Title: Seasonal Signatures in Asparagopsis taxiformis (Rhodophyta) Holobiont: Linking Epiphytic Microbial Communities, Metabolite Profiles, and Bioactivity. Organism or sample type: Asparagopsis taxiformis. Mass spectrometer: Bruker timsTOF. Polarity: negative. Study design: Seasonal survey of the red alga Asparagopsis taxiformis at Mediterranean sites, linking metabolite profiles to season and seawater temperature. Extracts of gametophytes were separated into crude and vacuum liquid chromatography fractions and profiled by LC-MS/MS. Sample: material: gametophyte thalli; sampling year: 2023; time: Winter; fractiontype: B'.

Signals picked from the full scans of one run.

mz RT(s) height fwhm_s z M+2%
362.8908 728 1.6e3 21 - -
322.8946 728 1.6e3 10 - -
648.7703 728 1.6e3 26 - -
791.7418 728 1.5e3 16 - -
608.7935 728 1.3e3 16 - -
735.7563 728 1.2e3 15 - -
630.7829 728 1.1e3 11 - -
771.7444 729 2.4e3 25 - -
520.8289 729 1.6e3 18 - -
613.8026 729 1.6e3 11 - -
453.8528 729 1.1e3 9 - -
587.8007 730 2.9e3 24 - -
628.7722 730 2.5e3 35 - -
428.8571 730 2.4e3 35 - -
726.7506 730 2.3e3 28 - -
567.8037 730 2.1e3 22 - -
482.8727 730 1.9e3 37 - -
178.9634 730 1.8e3 41 - -
662.7704 730 1.6e3 37 - -
216.9347 730 1.5e3 9 - -
118.9273 730 1.4e3 15 - -
580.3140 730 1.1e3 5 - -
679.7742 731 2.3e3 26 - -
593.8089 731 2.2e3 18 - -
654.7868 731 2.0e3 15 - -
732.7566 731 1.9e3 23 - -
690.7627 731 1.7e3 22 - -
474.8493 731 1.6e3 42 - -
785.7362 731 1.3e3 14 - -
295.9081 731 1.3e3 20 - -
368.3855 731 1.3e3 11 - -
799.7299 731 1.2e3 12 - -
401.3716 732 2.4e3 23 - -
246.9435 732 2.2e3 52 - -
693.7660 732 2.2e3 22 1 -
573.8112 732 1.9e3 16 - -
626.7929 732 1.9e3 23 - -
620.7862 733 3.1e3 25 - -
746.7483 733 2.4e3 21 - -
738.7593 733 2.4e3 24 - -
166.9578 733 2.2e3 51 - -
142.9966 733 2.1e3 105 - -
376.8907 733 1.6e3 11 - -
768.7392 733 1.4e3 16 - -
381.8760 734 2.7e3 34 - -
195.9064 734 2.6e3 64 - -
840.7010 734 2.3e3 28 - -
176.8959 734 2.0e3 41 - -
314.9014 734 1.5e3 14 - -
779.7323 734 1.5e3 20 - -
368.8851 735 2.1e3 48 - -
335.9008 735 1.7e3 29 - -
641.7796 736 2.0e3 31 - -
470.8418 736 1.8e3 35 - -
351.8919 737 1.8e3 28 - -
588.7980 737 1.6e3 19 - -
348.8895 737 1.6e3 28 - -
348.3896 737 1.5e3 16 - -
526.8302 737 1.4e3 22 - -
402.8721 738 1.5e3 19 - -
602.7928 738 1.2e3 8 - -
114.9346 739 2.2e3 59 - -
670.7591 739 1.6e3 35 - -
564.7934 739 1.6e3 56 - -
478.8318 739 1.2e3 33 - -
425.8499 740 1.8e3 39 - -
576.8083 740 1.5e3 21 - -
270.9434 741 2.8e3 69 - -
184.9685 741 1.7e3 33 - -
596.7869 741 1.6e3 35 - -
322.8937 741 1.5e3 8 - -
429.8486 741 1.4e3 14 - -
555.8108 741 1.3e3 9 - -
376.8679 742 1.6e3 20 - -
364.8767 743 1.9e3 67 - -
272.8842 744 2.4e3 74 - -
396.8629 745 1.9e3 27 - -
637.7792 745 1.3e3 16 - -
328.8825 746 1.7e3 6 - -
397.8615 746 1.5e3 20 - -
449.8452 747 1.6e3 16 - -
204.9713 748 2.0e3 63 - -
436.8439 750 2.5e3 66 - -
450.8391 750 1.8e3 28 - -
328.8892 751 2.0e3 41 - -
500.8168 751 1.5e3 28 - -
304.9021 751 1.5e3 11 - -
244.8756 751 1.5e3 37 - -
446.8404 752 1.6e3 13 - -
476.8376 754 1.5e3 22 - -
330.8807 758 1.7e3 67 - -
718.3169 759 1.3e3 10 - -
172.9584 759 1.2e3 6 - -
286.8917 761 1.2e3 9 - -
158.9445 762 1.1e3 6 - -
260.8929 763 1.3e3 25 - -
370.8735 767 2.3e3 70 - -
264.9091 768 2.5e3 82 - -
172.9584 773 1.3e3 7 - -
224.9164 779 2.5e3 82 - -
172.9583 781 1.5e3 9 - -
176.9363 784 1.5e3 29 - -
506.8329 791 1.4e3 6 - -
217.0036 797 2.6e3 45 - -
417.8581 806 2.0e3 20 - -
436.8434 809 1.6e3 26 - -
288.8882 810 2.3e3 62 - -
204.9712 812 1.7e3 62 - -
246.9303 812 1.5e3 17 - -
500.8157 813 2.1e3 46 - -
347.8872 814 2.4e3 18 - -
262.9076 814 1.1e3 14 - -
456.8354 815 2.7e3 40 - -
344.8781 815 1.8e3 30 - -
450.8389 815 1.6e3 12 - -
195.9062 815 1.3e3 10 - -
381.8701 815 1.2e3 8 - -
376.9074 816 2.3e3 48 - -
397.8604 816 1.9e3 16 - -
311.8929 816 1.9e3 20 - -
364.8746 817 2.2e3 41 - -
156.9436 817 1.7e3 16 - -
367.8831 818 1.9e3 27 - -
546.8259 820 1.7e3 27 - -
299.0453 821 2.8e3 16 - -
416.9003 821 1.8e3 24 - -
291.8965 821 1.7e3 35 - -
306.8982 821 1.6e3 30 - -
343.0640 822 1.8e3 7 - -
321.0811 822 1.3e3 5 - -
407.0169 823 2.8e3 8 - -
512.9817 823 1.8e3 7 - -
341.0453 823 1.8e3 7 - -
472.9882 823 1.7e3 5 - -
184.9684 823 1.5e3 21 - -
447.0103 824 1.2e3 6 - -
355.1514 826 2.8e3 6 - -
461.1156 826 2.7e3 5 - -
458.8283 828 1.3e3 29 - -
118.9518 830 2.2e3 42 - -
612.7976 830 2.1e3 32 - -
246.9431 830 1.5e3 25 - -
522.8070 831 1.6e3 25 - -
166.9576 832 2.0e3 43 - -
156.9437 833 1.5e3 12 - -
209.1552 834 3.0e3 5 - -
244.8753 834 2.0e3 44 - -
392.8566 835 1.8e3 37 - -
265.1482 836 3.0e3 4 - -
328.1695 837 1.9e3 4 - -
138.9107 837 1.7e3 34 - -
206.1553 838 3.0e3 5 - -
171.1393 840 2.3e3 4 - -
286.8912 840 2.2e3 48 - -
352.8637 841 2.9e3 50 - -
178.9033 842 1.6e3 20 - -
271.2288 845 1.4e3 4 - -
339.2006 849 2.5e3 5 - -
367.1649 853 1.3e3 22 - -
116.9624 855 1.4e3 42 - -
469.2400 858 1.8e3 41 - -
443.1424 860 1.6e3 33 - -
307.1961 861 1.8e3 30 - -
740.6420 861 1.6e3 21 - -
534.3543 861 1.2e3 20 - -
534.4098 864 2.3e3 31 - -
419.1523 864 1.9e3 17 - -
468.2899 864 1.9e3 21 - -
375.2944 865 2.2e3 30 - -
617.4824 865 1.6e3 27 - -
225.1867 866 3.1e3 6 - -
453.2715 866 2.5e3 28 - -
781.5848 866 2.0e3 41 - -
327.1801 866 1.7e3 25 - -
465.2250 866 1.5e3 17 - -
390.3128 867 3.0e3 32 - -
700.3248 867 2.1e3 27 - -
449.2952 867 1.6e3 17 - -
240.0797 867 1.5e3 24 - -
827.5899 867 1.3e3 9 - -
489.2694 868 1.3e3 21 - -
409.2657 869 2.7e3 34 - -
213.1864 869 2.0e3 6 - -
701.5951 869 1.7e3 27 - -
312.2917 870 2.4e3 43 - -
677.5510 870 2.1e3 28 - -
641.5737 870 1.7e3 30 - -
343.2685 870 1.6e3 29 - -
587.3405 870 1.3e3 13 - -
533.3529 871 2.9e3 34 1 -
801.5739 871 1.5e3 19 - -
702.6002 871 1.3e3 22 - -
429.2480 872 2.9e3 45 - -
467.2315 873 2.5e3 35 - -
221.0674 873 1.6e3 45 - -
718.5969 874 2.1e3 35 - -
777.5508 874 1.3e3 16 - -
791.5457 875 1.9e3 26 - -
755.5686 878 2.5e3 43 - -
134.8950 880 1.6e3 34 - -
172.9584 881 2.6e3 46 - -
624.4771 881 2.5e3 20 - -
156.9553 881 2.0e3 38 - -
261.0602 881 1.8e3 49 - -
589.5041 881 1.4e3 12 - -
756.5718 882 1.3e3 14 - -
248.8952 886 1.3e3 7 - -
